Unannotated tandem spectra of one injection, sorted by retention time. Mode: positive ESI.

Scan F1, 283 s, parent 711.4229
strong (>30%): 659.262 695.501 711.423
medium (5-30%): 88.114 580.531 624.322 625.319 695.398
weak (<5%): 89.117 512.198 568.259 622.311 644.285 644.308 704.410

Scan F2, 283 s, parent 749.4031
strong (>30%): 129.103 659.266 695.502 711.418
medium (5-30%): 512.193 580.529 624.319 625.327 644.289 695.404 749.406
weak (<5%): 87.056 129.138 511.185 565.244 621.314 641.347 644.311 711.549

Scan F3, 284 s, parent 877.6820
strong (>30%): 671.501 856.511
medium (5-30%): 385.274 659.268 695.499 711.426
weak (<5%): 624.314 695.399 749.402

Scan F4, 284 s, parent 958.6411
strong (>30%): 338.341 621.308 671.502 856.509 958.640
medium (5-30%): 385.274 565.242 659.266 695.501 711.409
weak (<5%): 509.186 622.309 624.323 695.400 711.436 749.418

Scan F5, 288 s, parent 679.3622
strong (>30%): 679.362
medium (5-30%): 59.064 643.292
weak (<5%): 677.193

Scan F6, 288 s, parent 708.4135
strong (>30%): 708.413
medium (5-30%): 88.114 679.362
weak (<5%): 567.438 706.156

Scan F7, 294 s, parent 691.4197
strong (>30%): 301.140 413.266
medium (5-30%): 464.374
weak (<5%): 71.063

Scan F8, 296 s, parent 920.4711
strong (>30%): 904.510
medium (5-30%): 505.202 719.499 833.440 920.478
weak (<5%): 207.999 697.521 817.479

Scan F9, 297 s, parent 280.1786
strong (>30%): 149.024 150.027
medium (5-30%): 121.029 206.090
weak (<5%): 122.032 205.087

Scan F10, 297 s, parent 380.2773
strong (>30%): 102.129 149.024 150.027
medium (5-30%): 60.085 205.085 206.092 280.101 280.165 317.115
weak (<5%): 195.122 209.088 251.055 279.160 317.168 317.200 363.313

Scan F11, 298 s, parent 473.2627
strong (>30%): 413.269 455.315
medium (5-30%): 59.063 301.144 414.266 429.234 473.261
weak (<5%): 189.019 396.338 411.962 413.432 427.370 444.383 455.159

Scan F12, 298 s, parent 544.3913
strong (>30%): 413.266 455.314 544.396
medium (5-30%): 301.141 414.271 417.154 427.387 429.237 473.262 473.341
weak (<5%): 354.380 380.289 429.263 473.211 473.284 473.309 473.405 473.438

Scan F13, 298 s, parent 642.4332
strong (>30%): 413.268 455.316 544.397
medium (5-30%): 414.275 429.220 429.251 473.258 473.345 544.489 625.417
weak (<5%): 119.085 301.133 301.151 380.284 413.302 413.387 417.155 444.357 455.264 473.217 473.283 473.292 473.381 473.422 496.356 625.294 625.331 625.448

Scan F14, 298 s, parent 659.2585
strong (>30%): 413.265 544.394 659.260
medium (5-30%): 417.150 427.372 455.302 455.320 473.248 473.269 473.324 473.357 505.354 625.389 625.412 625.467 642.355 642.426 642.501 642.530 642.597
weak (<5%): 301.153 385.296 414.260 414.282 429.241 455.236 473.291 473.381

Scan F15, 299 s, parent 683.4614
strong (>30%): 413.269 659.268
medium (5-30%): 59.064 301.146 455.316 473.237 473.334 544.385 544.409 544.440 625.407 625.448 642.289 642.434 642.489 642.533 659.334 659.501
weak (<5%): 414.259 414.284 429.245 429.390 473.263 473.283 623.293 625.335 625.517 659.449

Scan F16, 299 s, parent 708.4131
strong (>30%): 708.418
medium (5-30%): 88.114 413.268 544.398 659.268 683.469
weak (<5%): 301.145 455.315 473.261 510.202 623.310 623.339 625.414 625.454 642.428 642.526 642.557 659.329 659.419 659.482 683.406 706.177

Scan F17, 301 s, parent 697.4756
strong (>30%): 354.375 514.459 638.456
medium (5-30%): 59.063 284.297 506.404 520.343 520.427 520.453
weak (<5%): 146.986 159.069 337.221 386.305 503.307 503.333 506.348 506.445 520.482 582.553 637.288 637.318 680.439

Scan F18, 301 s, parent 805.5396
strong (>30%): 697.519
medium (5-30%): 354.372 514.460 638.455 805.535
weak (<5%): 413.266 414.271 520.442

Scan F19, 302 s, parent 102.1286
strong (>30%): 60.047 60.084 102.129
weak (<5%): 58.069

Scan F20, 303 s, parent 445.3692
strong (>30%): 149.022 433.330
medium (5-30%): 167.036 275.164 279.158 289.180 293.177 391.289
weak (<5%): 59.065 139.077 209.079 301.145 307.188 391.273 397.265 397.301 397.324 433.249 433.378

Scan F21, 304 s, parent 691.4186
strong (>30%): 184.073 592.447 675.543
medium (5-30%): 301.142 413.264 675.422
weak (<5%): 691.424

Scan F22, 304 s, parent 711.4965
strong (>30%): 675.541 711.494
medium (5-30%): 59.063 184.074 301.139 413.266 592.450 675.421 691.413
weak (<5%): 607.475 657.538 691.548

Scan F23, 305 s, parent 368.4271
strong (>30%): 149.023 340.357
medium (5-30%): 351.235 368.424
weak (<5%): 88.114 339.268

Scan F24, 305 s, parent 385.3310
strong (>30%): 340.357 368.424
medium (5-30%): 149.023 351.237 368.210 368.277
weak (<5%): 59.062 143.072 305.183 305.228 323.198 368.370

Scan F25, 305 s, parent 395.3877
strong (>30%): 340.355 368.423
medium (5-30%): 149.026 351.239 368.276
weak (<5%): 59.068 368.222 368.317 368.355 368.381 385.277 385.296 385.349

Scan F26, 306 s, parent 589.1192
strong (>30%): 340.356 589.119
medium (5-30%): 149.023 368.286 368.353 368.431 385.276 385.316 395.235 395.395 464.369
weak (<5%): 59.062 171.139 175.139 206.991 298.326 311.168 339.284 351.244 351.335 368.399 385.192 395.349 464.330 464.411 560.098 572.325 572.353

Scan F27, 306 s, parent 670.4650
strong (>30%): 589.112 653.448
medium (5-30%): 119.086 135.081 239.237 340.357 368.424 385.293 395.335 501.355 519.368 653.490 670.466
weak (<5%): 351.223 351.248 368.363 373.347 385.230 385.336 464.305 464.375 464.404 533.342 572.341 589.446 589.470 589.512

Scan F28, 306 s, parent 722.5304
strong (>30%): 589.120 653.447 722.530
medium (5-30%): 184.073 239.237 340.360 368.431 385.297 501.359 519.369 653.501 670.469
weak (<5%): 102.129 119.090 135.079 368.253 395.338 395.385 464.236 464.382 464.430 589.407 621.310 635.442 670.299 670.352 670.547 670.576

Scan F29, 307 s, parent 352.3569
strong (>30%): 149.023 352.356
medium (5-30%): 74.099
weak (<5%): 57.074 59.052 59.060 86.099 87.041 101.063 113.064 115.081 121.029 156.140 203.135 205.087 239.064 313.117 313.151 313.226 313.328 335.217 335.287 335.321

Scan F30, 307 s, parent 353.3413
strong (>30%): 69.074 149.021 205.083
medium (5-30%): 57.076 59.063 74.101 75.099 86.100 115.076 123.087 156.143 175.130 184.156 285.274 313.134 313.141 313.160 313.189 313.223 313.271 335.204 335.278

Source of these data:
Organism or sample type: Mus musculus
This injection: method: QTOF positive mode; material: retinal tissue; time: 1 year old; sex: male
Dataset: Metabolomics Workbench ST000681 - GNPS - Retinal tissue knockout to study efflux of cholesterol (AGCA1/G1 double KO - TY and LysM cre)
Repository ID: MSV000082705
